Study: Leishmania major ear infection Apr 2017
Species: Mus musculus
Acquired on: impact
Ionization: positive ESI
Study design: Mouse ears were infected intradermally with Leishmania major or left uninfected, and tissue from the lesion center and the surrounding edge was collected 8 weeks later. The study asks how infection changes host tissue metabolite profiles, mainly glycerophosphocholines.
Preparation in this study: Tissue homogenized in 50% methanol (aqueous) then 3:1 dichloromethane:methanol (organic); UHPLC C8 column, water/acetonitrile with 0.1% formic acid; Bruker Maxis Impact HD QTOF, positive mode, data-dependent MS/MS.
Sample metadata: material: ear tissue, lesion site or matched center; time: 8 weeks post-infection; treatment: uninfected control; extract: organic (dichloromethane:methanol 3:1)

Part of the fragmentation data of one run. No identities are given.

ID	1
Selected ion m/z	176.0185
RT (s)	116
peak_mz | Abundance
170.9664 | 13
163.9705 | 12
158.9768 | 37
156.9669 | 61
152.9550 | 18
138.9502 | 11
134.9476 | 19
128.9926 | 22
125.9975 | 22
125.0270 | 11
125.0092 | 15
117.9376 | 10
115.0113 | 10
106.9916 | 11
102.9770 | 24
97.0149 | 46
95.0695 | 15
90.9521 | 10
88.9584 | 20
84.9663 | 100
79.0046 | 14
78.9913 | 27
$$$$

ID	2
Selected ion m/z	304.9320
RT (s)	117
peak_mz | Abundance
281.9174 | 29
267.9235 | 7
266.9604 | 11
264.9124 | 20
263.9073 | 100
261.9158 | 19
248.9494 | 8
245.8980 | 23
243.9160 | 8
237.8892 | 24
231.9297 | 14
227.8890 | 30
212.9048 | 7
206.0292 | 7
177.9737 | 8
172.9733 | 7
164.9765 | 14
155.0115 | 9
152.9568 | 11
138.9956 | 8
107.0844 | 7
88.0503 | 9
$$$$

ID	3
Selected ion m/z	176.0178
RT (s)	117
peak_mz | Abundance
172.9922 | 9
158.9780 | 9
156.9681 | 26
155.9918 | 8
150.0229 | 7
148.0321 | 7
140.9676 | 12
139.0003 | 8
119.0056 | 13
116.9814 | 8
116.9355 | 10
112.9710 | 7
106.9978 | 15
102.9787 | 9
98.9859 | 7
97.0136 | 38
95.0178 | 7
90.9568 | 13
88.9593 | 7
88.0073 | 7
86.9676 | 7
84.9673 | 100
$$$$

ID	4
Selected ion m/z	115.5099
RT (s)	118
peak_mz | Abundance
113.0080 | 18
111.0186 | 5
110.9670 | 6
104.0026 | 100
102.0109 | 5
101.0232 | 4
97.0005 | 8
94.9972 | 30
85.9946 | 10
$$$$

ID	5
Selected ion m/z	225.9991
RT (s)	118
peak_mz | Abundance
221.9052 | 12
215.9586 | 13
204.9543 | 17
204.9280 | 12
194.9301 | 17
188.9806 | 14
186.9567 | 14
184.9744 | 55
176.9944 | 18
174.9903 | 100
170.9732 | 16
164.9334 | 16
158.9915 | 29
156.9815 | 35
153.9261 | 12
148.9577 | 11
128.9884 | 17
120.0379 | 12
108.9668 | 12
102.9769 | 20
84.9682 | 31
77.0682 | 14
$$$$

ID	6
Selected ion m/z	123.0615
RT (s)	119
peak_mz | Abundance
123.0629 | 63
116.9772 | 16
116.9414 | 9
115.9750 | 44
115.0129 | 7
113.0051 | 12
106.0402 | 16
104.0017 | 70
103.0586 | 15
102.9638 | 18
97.0137 | 18
96.9965 | 13
96.0506 | 82
94.9955 | 42
86.9670 | 9
85.9857 | 13
84.9655 | 10
83.0657 | 15
81.9876 | 18
80.0574 | 100
78.9915 | 21
78.0419 | 36
$$$$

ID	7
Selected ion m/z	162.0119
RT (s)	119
peak_mz | Abundance
152.9564 | 5
151.9907 | 5
147.0058 | 6
142.9905 | 100
142.0193 | 6
134.9446 | 11
134.1462 | 8
133.9831 | 36
133.1137 | 5
119.9491 | 5
118.9487 | 6
117.9361 | 6
116.0581 | 6
115.9729 | 6
104.0038 | 26
103.9870 | 9
102.9763 | 14
101.9481 | 6
98.9801 | 5
94.9990 | 6
85.9908 | 14
84.9675 | 29
$$$$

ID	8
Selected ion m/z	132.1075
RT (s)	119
peak_mz | Abundance
115.9745 | 8
103.9990 | 6
102.9760 | 16
96.9956 | 13
90.9546 | 6
86.1043 | 24
85.9714 | 4
84.9665 | 100
$$$$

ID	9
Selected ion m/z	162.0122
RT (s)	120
peak_mz | Abundance
156.9675 | 5
147.0002 | 7
143.9885 | 5
142.9906 | 100
139.0029 | 6
134.1328 | 7
133.9858 | 34
132.0109 | 5
124.9788 | 10
122.0572 | 5
115.0145 | 5
106.9679 | 5
104.0002 | 10
103.9818 | 5
97.0362 | 5
97.0130 | 5
96.9975 | 6
95.0000 | 5
86.0099 | 7
84.9672 | 25
80.0204 | 5
76.9698 | 5
$$$$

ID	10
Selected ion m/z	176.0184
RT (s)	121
peak_mz | Abundance
172.9682 | 8
170.9722 | 10
168.9700 | 16
158.9792 | 11
156.9697 | 58
155.8847 | 7
153.0150 | 10
146.8657 | 7
145.9843 | 8
142.1559 | 7
140.9642 | 10
135.0052 | 7
125.0111 | 11
120.9868 | 7
120.9561 | 8
108.9617 | 9
106.9968 | 24
102.9780 | 6
97.0140 | 55
88.9601 | 12
84.9675 | 100
79.0058 | 28
$$$$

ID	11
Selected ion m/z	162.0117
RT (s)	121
peak_mz | Abundance
154.9970 | 5
152.9564 | 17
144.9648 | 6
143.9928 | 8
142.9910 | 100
136.9543 | 23
133.9853 | 80
133.0075 | 7
124.9803 | 6
118.9707 | 5
118.9154 | 5
115.9738 | 5
115.0090 | 5
113.0065 | 8
112.9575 | 5
108.9997 | 7
104.0030 | 32
102.9794 | 10
102.0973 | 5
98.9997 | 7
97.0028 | 4
84.9680 | 34
$$$$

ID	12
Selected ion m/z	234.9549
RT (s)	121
peak_mz | Abundance
234.9535 | 100
225.0163 | 6
216.9462 | 33
216.9243 | 6
211.9400 | 5
204.9485 | 7
203.9480 | 10
202.9247 | 5
201.9276 | 17
193.9601 | 6
187.0158 | 6
186.9424 | 12
183.9138 | 11
177.9169 | 6
170.9460 | 6
169.9423 | 9
168.9283 | 19
160.9146 | 9
138.9704 | 7
134.9494 | 7
131.9777 | 5
121.0912 | 6
$$$$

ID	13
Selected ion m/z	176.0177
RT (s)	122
peak_mz | Abundance
172.9725 | 15
170.9694 | 36
167.0218 | 13
158.9781 | 28
156.9674 | 55
153.9628 | 14
152.9613 | 17
140.9658 | 18
138.9696 | 21
134.9491 | 22
133.9833 | 14
130.0146 | 13
125.0084 | 32
120.9309 | 17
112.0297 | 15
110.9873 | 15
107.0791 | 12
100.9980 | 11
97.0142 | 32
90.9534 | 24
84.9669 | 100
79.0026 | 16
$$$$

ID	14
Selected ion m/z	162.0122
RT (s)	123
peak_mz | Abundance
152.9114 | 5
144.9886 | 5
143.9897 | 6
142.9919 | 100
142.9647 | 5
137.9779 | 11
134.9443 | 14
133.9862 | 53
131.9786 | 5
124.9788 | 12
124.0032 | 5
123.0203 | 5
120.9548 | 6
119.9495 | 5
115.9760 | 5
115.9581 | 6
108.9613 | 5
104.0050 | 12
97.9627 | 5
96.0050 | 5
90.9548 | 4
84.9669 | 29
$$$$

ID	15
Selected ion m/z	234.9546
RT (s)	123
peak_mz | Abundance
234.9553 | 100
217.9434 | 7
216.9404 | 13
208.9276 | 7
205.9438 | 5
204.9505 | 14
201.9142 | 5
194.9509 | 5
192.9638 | 5
188.9604 | 4
187.9360 | 6
186.9364 | 5
182.9853 | 4
169.9372 | 10
169.0117 | 4
168.9285 | 9
113.9683 | 4
112.9259 | 4
105.0795 | 4
101.9392 | 5
97.9923 | 4
84.9670 | 7
$$$$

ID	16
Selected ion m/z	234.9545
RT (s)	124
peak_mz | Abundance
234.9536 | 100
218.1904 | 4
216.9470 | 10
212.9401 | 3
211.9460 | 5
203.9409 | 12
201.9742 | 4
198.9370 | 18
196.9192 | 5
191.0506 | 3
186.9465 | 5
180.9246 | 3
175.9202 | 3
174.9890 | 7
170.9695 | 7
159.0125 | 4
153.0229 | 3
150.9800 | 4
120.9863 | 4
113.9692 | 7
98.9851 | 3
84.9674 | 10
$$$$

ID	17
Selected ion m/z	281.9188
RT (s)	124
peak_mz | Abundance
270.9229 | 14
265.8748 | 10
264.9122 | 32
263.9062 | 100
263.8658 | 10
261.9183 | 20
250.8958 | 10
245.8945 | 17
242.9167 | 10
239.9348 | 10
234.9562 | 17
231.9318 | 11
228.9472 | 12
227.8863 | 27
221.9283 | 17
208.9436 | 10
191.9462 | 10
185.9271 | 11
160.0403 | 11
153.0534 | 10
139.8317 | 10
103.0580 | 10
$$$$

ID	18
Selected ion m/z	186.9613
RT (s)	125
peak_mz | Abundance
176.9857 | 14
175.9867 | 9
154.9626 | 10
152.9554 | 11
146.9968 | 13
143.9893 | 100
142.9445 | 9
140.9961 | 10
136.9571 | 13
134.9835 | 15
134.9573 | 13
126.9775 | 8
118.9554 | 10
106.9709 | 10
104.9567 | 11
102.9758 | 9
100.9500 | 10
95.9966 | 14
89.9460 | 11
84.9692 | 34
84.1025 | 12
76.9875 | 14
$$$$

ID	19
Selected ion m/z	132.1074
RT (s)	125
peak_mz | Abundance
128.9941 | 7
124.9820 | 6
120.9897 | 10
115.9760 | 15
106.9717 | 6
105.0113 | 6
104.9944 | 5
104.0013 | 7
102.9782 | 8
98.9607 | 5
97.9619 | 5
94.9991 | 12
92.9955 | 4
92.9546 | 6
88.9589 | 6
88.0318 | 5
86.1031 | 5
84.9670 | 100
81.0006 | 4
$$$$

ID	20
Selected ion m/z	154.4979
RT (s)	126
peak_mz | Abundance
152.9608 | 7
151.9893 | 5
142.9905 | 100
133.9870 | 39
124.9810 | 10
106.9697 | 5
104.0030 | 20
97.0018 | 6
95.0029 | 5
$$$$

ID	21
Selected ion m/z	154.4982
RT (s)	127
peak_mz | Abundance
152.9612 | 8
148.0038 | 8
142.9908 | 100
142.9699 | 8
136.9464 | 8
136.0007 | 13
134.9972 | 6
134.9496 | 8
134.1601 | 6
133.9865 | 58
127.9722 | 7
127.0176 | 7
126.0941 | 8
124.9814 | 30
115.9732 | 13
113.0080 | 6
111.9732 | 6
104.0004 | 7
97.0013 | 15
88.9976 | 6
85.9902 | 7
78.9939 | 6
$$$$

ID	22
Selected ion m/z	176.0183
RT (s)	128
peak_mz | Abundance
172.9999 | 7
170.9693 | 15
161.8944 | 7
158.9769 | 14
157.9650 | 8
156.9664 | 39
154.9864 | 8
152.9579 | 18
144.9865 | 10
138.9710 | 7
134.9460 | 12
130.1003 | 8
125.0071 | 16
116.9380 | 12
115.0460 | 8
106.9962 | 8
102.9774 | 10
97.0142 | 16
97.0014 | 11
88.9597 | 9
84.9673 | 100
79.0036 | 11
$$$$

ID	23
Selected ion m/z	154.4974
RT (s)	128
peak_mz | Abundance
152.9534 | 8
152.9398 | 7
143.8463 | 10
142.9886 | 100
142.8524 | 7
138.9424 | 9
134.9466 | 13
133.9877 | 47
127.1001 | 8
125.9937 | 7
124.9797 | 17
118.9328 | 7
117.9464 | 10
116.9334 | 7
107.9579 | 8
104.0013 | 28
97.0864 | 7
97.0003 | 13
94.9972 | 12
90.9516 | 6
81.0000 | 6
78.9909 | 16
$$$$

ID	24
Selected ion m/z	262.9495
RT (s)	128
peak_mz | Abundance
262.9482 | 16
254.9243 | 9
252.9633 | 43
250.9773 | 8
247.9281 | 9
246.9388 | 8
245.9326 | 12
244.9382 | 19
240.9371 | 8
236.9763 | 11
235.9547 | 10
234.9583 | 100
216.9527 | 14
211.0164 | 7
202.0504 | 9
198.9456 | 11
185.9415 | 14
184.9845 | 8
183.0235 | 8
152.9648 | 10
143.9855 | 9
121.1075 | 8
$$$$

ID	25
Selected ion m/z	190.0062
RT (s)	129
peak_mz | Abundance
186.9341 | 6
171.9616 | 9
170.9650 | 15
154.9771 | 6
150.9455 | 11
138.9973 | 5
136.9525 | 7
134.9496 | 6
125.9944 | 12
122.9687 | 7
121.9756 | 11
120.9859 | 18
117.0724 | 5
116.9695 | 11
115.0815 | 9
104.0614 | 8
103.9831 | 6
103.9615 | 7
102.9792 | 14
100.9950 | 5
84.9670 | 100
79.0266 | 7
$$$$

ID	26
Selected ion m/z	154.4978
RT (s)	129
peak_mz | Abundance
152.9632 | 6
151.9937 | 11
142.9901 | 100
142.9684 | 12
142.9366 | 6
141.9732 | 6
136.1121 | 4
134.9907 | 9
134.9438 | 21
133.9860 | 54
124.9816 | 28
113.0071 | 8
110.9836 | 5
105.0119 | 7
104.0007 | 11
97.0204 | 10
96.9962 | 5
95.0148 | 7
94.9957 | 6
83.0801 | 5
78.9922 | 5
76.9893 | 6
$$$$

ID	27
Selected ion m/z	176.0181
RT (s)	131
peak_mz | Abundance
170.9644 | 37
158.0668 | 20
156.9683 | 100
152.9591 | 34
140.9655 | 55
138.9586 | 46
136.9360 | 20
135.0020 | 29
125.0050 | 85
120.0375 | 24
116.9802 | 20
110.9793 | 21
110.0751 | 26
106.9980 | 29
99.0127 | 31
97.0143 | 86
95.0114 | 22
88.9927 | 26
85.9681 | 33
81.0804 | 34
79.0056 | 38
74.9395 | 21
$$$$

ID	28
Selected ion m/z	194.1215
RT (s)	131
peak_mz | Abundance
194.1233 | 36
152.9563 | 7
136.9618 | 5
135.0478 | 81
117.0462 | 5
108.0596 | 7
107.0559 | 100
107.0236 | 4
79.0642 | 5
$$$$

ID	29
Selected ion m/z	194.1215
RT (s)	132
peak_mz | Abundance
194.1194 | 20
136.0543 | 10
135.0493 | 100
108.0601 | 12
107.0550 | 74
89.0456 | 4
77.0472 | 4
$$$$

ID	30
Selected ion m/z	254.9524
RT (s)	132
peak_mz | Abundance
254.9550 | 28
252.9659 | 33
236.9506 | 20
234.9549 | 100
230.9348 | 25
217.9327 | 21
216.9478 | 35
209.1046 | 16
204.9463 | 15
203.9399 | 42
198.9330 | 27
193.0073 | 16
186.9397 | 31
169.9269 | 17
129.1014 | 16
120.0884 | 32
113.1165 | 17
110.0788 | 16
85.0902 | 17
84.9684 | 38
84.0896 | 32
82.0604 | 25
$$$$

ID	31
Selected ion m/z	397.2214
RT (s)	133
peak_mz | Abundance
226.1200 | 7
216.1326 | 7
184.1108 | 10
183.1180 | 11
176.9413 | 6
170.0639 | 7
166.0662 | 6
157.0760 | 10
152.0595 | 9
136.0754 | 9
129.1060 | 30
129.0696 | 8
127.0960 | 8
122.0754 | 8
110.0779 | 28
104.0578 | 13
102.0615 | 9
88.0501 | 11
87.0623 | 12
86.1037 | 48
84.0879 | 100
84.0520 | 53
$$$$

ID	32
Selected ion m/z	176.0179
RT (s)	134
peak_mz | Abundance
166.0321 | 39
161.0547 | 34
156.9778 | 99
151.0747 | 43
148.0238 | 67
141.0313 | 51
140.0084 | 43
138.9461 | 67
130.0692 | 44
125.0086 | 43
116.9802 | 40
116.9402 | 69
115.0641 | 53
108.9634 | 31
104.0207 | 33
98.0293 | 43
86.0116 | 50
85.0567 | 36
84.9684 | 100
79.0296 | 61
79.0042 | 81
74.9400 | 36
$$$$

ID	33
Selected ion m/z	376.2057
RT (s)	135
peak_mz | Abundance
248.1660 | 15
231.0935 | 10
171.1148 | 10
153.1077 | 12
136.0802 | 17
130.0901 | 16
129.1078 | 32
126.0950 | 9
124.0466 | 11
121.0899 | 12
120.0872 | 100
116.0766 | 12
115.0962 | 13
112.0814 | 12
110.0758 | 57
103.0603 | 12
102.0596 | 10
95.0687 | 12
86.1031 | 58
84.0874 | 77
84.0515 | 28
83.0696 | 11
$$$$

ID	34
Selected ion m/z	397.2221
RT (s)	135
peak_mz | Abundance
251.1605 | 11
214.0553 | 11
201.1272 | 18
175.0452 | 10
167.1311 | 9
157.0672 | 9
153.1036 | 9
139.0916 | 11
137.0740 | 11
136.0817 | 14
129.1054 | 21
126.0606 | 10
120.0882 | 31
111.0986 | 12
110.0782 | 79
102.0614 | 19
86.1033 | 26
86.0819 | 9
84.0878 | 100
84.0518 | 31
83.0659 | 16
75.0619 | 10
$$$$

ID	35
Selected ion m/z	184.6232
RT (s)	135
peak_mz | Abundance
174.9903 | 8
156.9771 | 7
136.9592 | 6
133.9870 | 7
116.9810 | 4
111.0828 | 8
110.0780 | 100
102.9789 | 4
93.0531 | 18
84.9664 | 21
84.0871 | 14
84.0729 | 5
83.0670 | 22
81.0527 | 7
$$$$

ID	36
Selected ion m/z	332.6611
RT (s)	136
peak_mz | Abundance
237.1259 | 7
174.0975 | 12
156.0829 | 44
144.0648 | 6
136.0815 | 49
130.0893 | 9
129.1059 | 8
120.0857 | 30
119.0542 | 7
110.0767 | 100
107.0555 | 20
103.0634 | 6
101.0793 | 7
98.0642 | 6
95.0679 | 10
93.0751 | 6
93.0537 | 7
91.0618 | 31
86.1033 | 29
84.0877 | 40
84.0522 | 23
83.0666 | 9
$$$$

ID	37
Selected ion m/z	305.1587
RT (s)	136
peak_mz | Abundance
305.1599 | 100
266.9538 | 6
264.9165 | 7
263.9112 | 26
220.0534 | 5
203.0584 | 5
152.0794 | 6
139.0574 | 6
136.0864 | 10
130.0918 | 7
129.1077 | 7
120.0859 | 23
112.0333 | 6
110.0761 | 15
103.0607 | 9
102.0618 | 8
98.0302 | 6
95.0658 | 5
95.0512 | 6
86.1039 | 10
84.0878 | 31
83.0663 | 8
$$$$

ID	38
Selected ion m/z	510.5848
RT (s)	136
peak_mz | Abundance
309.1352 | 12
279.1366 | 12
178.1371 | 15
175.1259 | 13
167.0999 | 30
157.1328 | 13
155.0841 | 12
141.1080 | 14
136.0832 | 46
129.1071 | 51
120.0865 | 44
119.0556 | 16
116.0763 | 15
115.0934 | 22
110.0782 | 100
102.0615 | 56
95.0682 | 37
91.0614 | 30
86.1025 | 78
84.0883 | 84
84.0514 | 75
83.0678 | 24
$$$$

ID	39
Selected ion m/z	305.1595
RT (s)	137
peak_mz | Abundance
305.1607 | 100
263.9080 | 30
261.9222 | 6
245.8940 | 8
235.1595 | 5
227.8878 | 10
190.8799 | 5
147.0029 | 7
146.0641 | 6
142.0282 | 5
139.0763 | 4
132.0896 | 6
130.0723 | 6
129.1100 | 18
120.0866 | 21
110.0786 | 17
107.0542 | 5
103.0615 | 6
86.1044 | 36
84.0892 | 31
84.0695 | 5
84.0536 | 14
$$$$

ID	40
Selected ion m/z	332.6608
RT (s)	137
peak_mz | Abundance
237.1272 | 11
235.1208 | 7
192.1083 | 11
187.1476 | 8
162.1084 | 14
156.0831 | 47
146.0671 | 14
138.0625 | 7
136.0788 | 22
135.0740 | 12
130.0655 | 6
128.1117 | 7
120.0868 | 67
110.0778 | 100
107.0536 | 13
103.0631 | 8
102.0623 | 9
93.0526 | 13
91.0603 | 36
86.1018 | 29
84.0867 | 17
84.0516 | 14
$$$$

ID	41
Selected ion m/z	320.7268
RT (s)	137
peak_mz | Abundance
319.1368 | 28
303.1366 | 12
302.1456 | 8
294.9151 | 9
244.1670 | 26
175.1149 | 10
175.0440 | 8
147.1167 | 11
142.9836 | 10
130.0935 | 10
129.1119 | 21
127.0920 | 17
122.0784 | 11
120.0875 | 32
110.0777 | 25
103.0610 | 14
95.0649 | 19
88.0457 | 16
87.1056 | 13
86.1046 | 100
85.0894 | 15
84.0885 | 85
$$$$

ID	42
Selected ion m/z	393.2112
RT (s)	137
peak_mz | Abundance
393.2102 | 100
365.1408 | 3
239.0505 | 3
225.1016 | 3
212.1507 | 3
194.1396 | 3
190.0648 | 4
177.0737 | 3
148.0807 | 3
136.0856 | 3
136.0661 | 3
129.1077 | 6
127.0913 | 8
126.0612 | 3
122.0755 | 5
120.0870 | 18
110.0778 | 33
102.0620 | 3
96.0888 | 5
86.1028 | 26
84.0874 | 23
84.0510 | 12
$$$$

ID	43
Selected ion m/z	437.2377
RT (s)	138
peak_mz | Abundance
437.2381 | 100
384.1632 | 2
323.1346 | 2
263.1424 | 3
189.1190 | 2
172.1097 | 2
152.1091 | 2
147.1195 | 2
147.0550 | 2
136.0747 | 2
129.1094 | 8
120.0869 | 6
116.0804 | 2
112.1188 | 2
112.0964 | 3
110.0762 | 3
96.0523 | 2
91.0599 | 2
87.0633 | 2
86.1036 | 10
84.0888 | 15
84.0523 | 6
$$$$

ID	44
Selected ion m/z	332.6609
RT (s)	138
peak_mz | Abundance
294.9287 | 15
288.0468 | 13
274.0602 | 13
253.1332 | 10
178.1618 | 10
159.0955 | 16
156.0806 | 30
136.0835 | 25
130.0743 | 13
120.0867 | 49
119.0543 | 13
116.0770 | 17
110.0773 | 85
103.0593 | 16
95.0690 | 11
93.0796 | 9
91.0628 | 34
86.1035 | 100
85.0377 | 17
84.0877 | 43
84.0519 | 24
83.0696 | 18
$$$$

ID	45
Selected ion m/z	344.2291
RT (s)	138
peak_mz | Abundance
283.1518 | 17
266.8627 | 16
239.0949 | 14
233.1524 | 18
214.1219 | 16
206.0817 | 14
199.1906 | 14
187.1454 | 18
173.0992 | 16
146.1021 | 14
141.1073 | 21
133.0921 | 15
130.0885 | 14
129.1091 | 48
120.0872 | 45
110.0786 | 28
102.0569 | 15
89.0675 | 19
86.1035 | 100
84.0876 | 81
84.0513 | 92
83.0693 | 14
$$$$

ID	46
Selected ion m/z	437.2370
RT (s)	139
peak_mz | Abundance
437.2373 | 100
435.2187 | 2
324.2432 | 2
293.1109 | 2
281.0940 | 2
245.1034 | 5
170.0841 | 3
158.1022 | 3
157.0854 | 2
147.0530 | 3
136.0798 | 3
130.0798 | 2
130.0567 | 2
129.1095 | 5
120.0862 | 10
110.0784 | 8
94.0726 | 3
87.1074 | 3
86.1045 | 16
85.0462 | 3
84.0881 | 9
84.0518 | 6
$$$$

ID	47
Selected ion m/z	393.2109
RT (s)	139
peak_mz | Abundance
393.2104 | 100
373.2638 | 6
365.4399 | 5
324.0889 | 6
263.1416 | 5
225.1049 | 5
167.0945 | 6
141.0763 | 6
136.0791 | 6
132.0887 | 5
129.1068 | 17
125.1191 | 5
120.0870 | 26
112.0959 | 7
110.0787 | 7
103.0596 | 5
95.0701 | 7
93.0518 | 8
87.0659 | 5
86.1041 | 12
84.0880 | 27
84.0520 | 8
$$$$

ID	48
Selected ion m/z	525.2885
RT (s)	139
peak_mz | Abundance
525.2888 | 100
523.2546 | 4
246.1829 | 3
215.1151 | 3
199.0939 | 3
159.0876 | 3
155.0880 | 5
147.0320 | 3
143.1214 | 5
136.0816 | 5
130.0705 | 7
129.1073 | 9
127.0918 | 4
120.0873 | 12
112.0916 | 3
110.0763 | 13
104.0607 | 4
103.0741 | 3
102.0591 | 4
86.1038 | 24
84.0883 | 14
84.0517 | 9
$$$$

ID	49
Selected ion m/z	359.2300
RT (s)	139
peak_mz | Abundance
350.6606 | 10
311.0126 | 10
243.1286 | 10
224.0613 | 11
207.9069 | 13
181.0976 | 11
175.0297 | 14
156.1098 | 19
138.1325 | 14
129.1070 | 14
120.0877 | 12
113.1165 | 16
110.0816 | 10
110.0325 | 10
107.0565 | 18
101.9926 | 11
91.0617 | 18
88.0480 | 20
86.1033 | 100
85.0555 | 10
84.0882 | 21
84.0518 | 45
$$$$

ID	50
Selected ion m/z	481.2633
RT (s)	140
peak_mz | Abundance
481.2662 | 100
479.2409 | 4
418.2634 | 4
349.1988 | 4
335.3707 | 4
240.0705 | 4
215.1015 | 4
195.0773 | 3
191.0832 | 6
159.0950 | 4
158.0971 | 4
129.1036 | 4
127.0947 | 4
126.0628 | 4
120.0845 | 9
115.0597 | 4
109.9961 | 4
102.0588 | 4
95.0672 | 4
86.1032 | 31
84.0878 | 14
84.0540 | 6
$$$$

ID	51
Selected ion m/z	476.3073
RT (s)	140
peak_mz | Abundance
450.7060 | 8
299.9122 | 7
259.1126 | 8
244.2233 | 7
229.1535 | 8
220.1140 | 8
213.0440 | 8
207.1211 | 8
201.1256 | 13
190.0471 | 7
130.1073 | 9
129.1089 | 12
120.0859 | 39
112.0963 | 8
110.0760 | 22
102.0647 | 10
87.1057 | 13
87.0572 | 8
86.1036 | 100
84.0877 | 21
84.0519 | 23
83.0579 | 9
$$$$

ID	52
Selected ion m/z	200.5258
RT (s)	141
peak_mz | Abundance
194.9951 | 47
193.1251 | 40
176.9868 | 100
174.9921 | 15
168.9933 | 15
161.9687 | 16
158.9744 | 16
143.0974 | 16
140.9639 | 14
140.1508 | 39
134.0776 | 21
131.9306 | 18
110.0669 | 16
110.0545 | 13
109.0812 | 20
106.9956 | 16
97.0718 | 14
90.9541 | 16
86.1044 | 17
83.0953 | 14
82.0781 | 17
79.0609 | 14
$$$$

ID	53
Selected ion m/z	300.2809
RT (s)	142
peak_mz | Abundance
300.2797 | 49
263.7336 | 12
261.1833 | 9
259.1685 | 14
235.1694 | 100
222.1037 | 9
209.1557 | 85
193.1207 | 12
179.1093 | 13
165.0947 | 21
153.0948 | 14
140.1488 | 45
128.0872 | 9
127.0765 | 13
123.1251 | 12
111.0721 | 11
109.0791 | 10
86.1015 | 12
85.0580 | 17
84.0879 | 20
83.0949 | 16
81.0760 | 22
$$$$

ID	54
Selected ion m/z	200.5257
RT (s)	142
peak_mz | Abundance
194.9957 | 56
193.1205 | 19
191.1081 | 21
179.1084 | 37
176.9850 | 100
170.9674 | 16
159.0724 | 42
158.9778 | 30
153.0928 | 23
141.1513 | 21
140.9627 | 24
140.1483 | 97
135.0961 | 17
134.0743 | 39
131.0971 | 32
123.1228 | 25
123.0877 | 20
110.0768 | 16
91.0609 | 18
85.0582 | 20
84.0887 | 37
81.0775 | 47
$$$$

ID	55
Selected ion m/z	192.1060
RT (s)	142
peak_mz | Abundance
192.1061 | 100
161.0085 | 3
152.1230 | 5
151.0965 | 4
151.0614 | 3
150.0978 | 23
149.0883 | 8
140.9330 | 3
137.0820 | 3
135.0435 | 4
134.0661 | 19
133.0211 | 5
132.0501 | 3
127.0163 | 3
120.0857 | 5
116.0203 | 3
110.0702 | 4
108.0860 | 13
107.0823 | 11
91.0626 | 15
79.0632 | 3
78.9853 | 3
$$$$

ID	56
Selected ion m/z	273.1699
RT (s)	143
peak_mz | Abundance
273.1697 | 100
257.9708 | 10
252.9700 | 14
234.9419 | 12
233.0757 | 17
227.1288 | 9
224.9713 | 15
216.9401 | 14
200.9516 | 12
199.0892 | 10
192.1388 | 9
161.0182 | 9
157.0150 | 11
148.9938 | 10
141.9937 | 12
133.0159 | 11
132.9874 | 12
122.0837 | 12
104.9662 | 10
102.9765 | 10
98.0275 | 10
95.0937 | 26
$$$$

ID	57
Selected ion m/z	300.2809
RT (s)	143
peak_mz | Abundance
275.1981 | 23
261.1872 | 15
259.1838 | 18
235.1699 | 53
225.1235 | 14
209.1561 | 100
209.1248 | 17
181.0227 | 13
176.1008 | 13
153.0930 | 26
140.1492 | 55
139.0764 | 15
134.0770 | 16
127.0797 | 17
110.0672 | 13
109.0829 | 16
99.0514 | 13
95.0694 | 20
86.1015 | 16
85.0571 | 20
84.0881 | 15
79.0614 | 19
$$$$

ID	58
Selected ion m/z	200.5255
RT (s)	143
peak_mz | Abundance
195.0040 | 31
189.0117 | 26
186.1306 | 19
185.1324 | 20
176.9840 | 100
165.1335 | 17
163.1498 | 18
158.9764 | 50
156.9833 | 16
153.9626 | 17
140.1494 | 18
134.0761 | 20
128.0646 | 18
115.0132 | 21
109.1096 | 18
108.9011 | 17
105.0491 | 39
91.0624 | 17
90.9539 | 15
81.0791 | 25
79.0644 | 19
79.0074 | 19
$$$$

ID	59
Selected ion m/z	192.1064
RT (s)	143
peak_mz | Abundance
192.1067 | 100
178.0031 | 6
158.0836 | 6
150.0952 | 43
149.0759 | 11
147.0776 | 6
142.0259 | 6
139.0676 | 9
134.0658 | 38
134.0404 | 6
133.0801 | 7
121.0833 | 6
110.9824 | 12
107.0796 | 20
104.0314 | 7
97.9999 | 6
96.0734 | 6
95.0271 | 7
92.0620 | 6
91.0605 | 28
79.0596 | 6
76.0302 | 6
$$$$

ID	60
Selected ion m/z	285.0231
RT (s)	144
peak_mz | Abundance
215.1230 | 4
167.0448 | 4
157.0176 | 6
156.0172 | 18
130.0744 | 4
130.0232 | 5
120.0636 | 9
117.0809 | 5
110.0664 | 14
108.0505 | 85
95.0971 | 4
93.0620 | 5
92.0563 | 100
87.0677 | 4
$$$$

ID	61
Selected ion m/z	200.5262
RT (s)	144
peak_mz | Abundance
194.9924 | 39
189.0112 | 14
179.0728 | 15
177.9959 | 23
176.9856 | 100
175.9795 | 22
171.1333 | 16
165.0631 | 18
158.9741 | 23
152.0773 | 15
149.0698 | 15
139.0807 | 17
128.9569 | 12
126.0060 | 20
125.0070 | 12
123.0247 | 12
120.9845 | 16
116.0183 | 15
114.9773 | 34
110.0646 | 12
108.0893 | 12
106.9991 | 25
$$$$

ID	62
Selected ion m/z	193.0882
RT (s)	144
peak_mz | Abundance
164.0713 | 12
154.0745 | 14
150.0954 | 43
150.0089 | 18
149.0837 | 18
148.0089 | 17
135.0516 | 41
134.0696 | 32
131.0754 | 12
130.0723 | 27
127.9671 | 12
119.9139 | 14
108.0797 | 12
107.0787 | 47
107.0529 | 24
98.9783 | 18
93.0765 | 12
91.0604 | 100
86.9609 | 12
83.0905 | 15
77.0480 | 17
74.9393 | 13
$$$$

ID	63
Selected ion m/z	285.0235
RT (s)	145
peak_mz | Abundance
237.0041 | 14
216.0333 | 5
195.9765 | 6
193.0514 | 6
190.9498 | 5
187.0127 | 5
175.0307 | 5
156.0174 | 43
154.9441 | 6
153.9628 | 9
132.0152 | 6
130.0216 | 6
120.0618 | 12
110.0653 | 15
109.0584 | 12
108.0508 | 88
97.0814 | 6
93.0586 | 6
92.0568 | 100
86.1041 | 12
85.0923 | 5
80.0552 | 7
$$$$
